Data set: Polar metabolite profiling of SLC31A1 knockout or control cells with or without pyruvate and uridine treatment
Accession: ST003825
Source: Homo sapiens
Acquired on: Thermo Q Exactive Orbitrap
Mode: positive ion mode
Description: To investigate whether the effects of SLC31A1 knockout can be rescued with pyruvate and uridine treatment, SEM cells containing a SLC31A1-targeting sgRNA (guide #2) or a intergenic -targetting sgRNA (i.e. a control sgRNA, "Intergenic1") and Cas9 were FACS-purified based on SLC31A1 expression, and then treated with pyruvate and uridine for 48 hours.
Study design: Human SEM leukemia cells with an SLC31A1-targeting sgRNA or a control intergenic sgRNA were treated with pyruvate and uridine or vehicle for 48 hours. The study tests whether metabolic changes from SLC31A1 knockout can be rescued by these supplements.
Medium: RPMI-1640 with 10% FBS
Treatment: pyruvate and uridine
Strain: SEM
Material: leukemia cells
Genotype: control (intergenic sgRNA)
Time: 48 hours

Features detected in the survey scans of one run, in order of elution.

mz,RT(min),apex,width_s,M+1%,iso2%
235.012,17.98,3.1e5,25,-,-
594.802,17.98,3.1e5,20,-,-
132.065,17.98,3.1e5,358,-,-
128.964,17.98,3.0e5,31,-,-
128.967,17.98,2.9e5,29,-,-
949.259,17.98,2.6e5,19,-,-
462.876,17.98,2.5e5,25,-,-
275.029,17.98,2.4e5,25,-,-
248.931,17.98,1.9e5,21,-,-
550.870,17.98,1.8e5,28,-,-
123.055,17.98,1.5e5,16,-,-
611.864,17.98,1.5e5,28,-,-
70.754,17.98,1.4e5,13,-,-
312.907,17.98,1.3e5,9,-,-
72.757,17.98,1.2e5,22,-,-
320.903,18.00,3.4e5,29,-,-
824.761,18.00,2.1e5,16,-,-
286.928,18.00,1.8e5,40,-,-
594.831,18.00,1.7e5,26,-,-
317.915,18.00,1.6e5,29,-,-
358.880,18.00,1.4e5,34,-,-
235.015,18.03,2.6e5,26,-,-
203.223,18.03,1.8e5,156,-,-
168.889,18.03,8.8e4,13,-,-
279.158,18.03,8.8e4,120,-,-
128.975,18.05,1.8e5,19,-,-
315.905,18.05,9.6e4,12,-,-
273.167,18.05,8.2e4,12,-,-
170.096,18.08,1.1e5,119,-,-
104.070,18.08,7.7e4,10,-,-
128.968,18.10,2.5e5,6,-,-
114.091,18.10,1.3e5,127,-,-
120.065,18.10,7.5e4,117,-,-
141.138,18.13,1.3e5,27,-,-
128.143,18.13,1.1e5,9,-,-
228.195,18.15,1.5e5,126,-,-
130.159,18.15,6.3e4,110,-,-
226.936,18.17,1.5e5,15,-,-
418.869,18.17,8.0e4,16,-,-
162.055,18.17,6.4e4,113,-,-
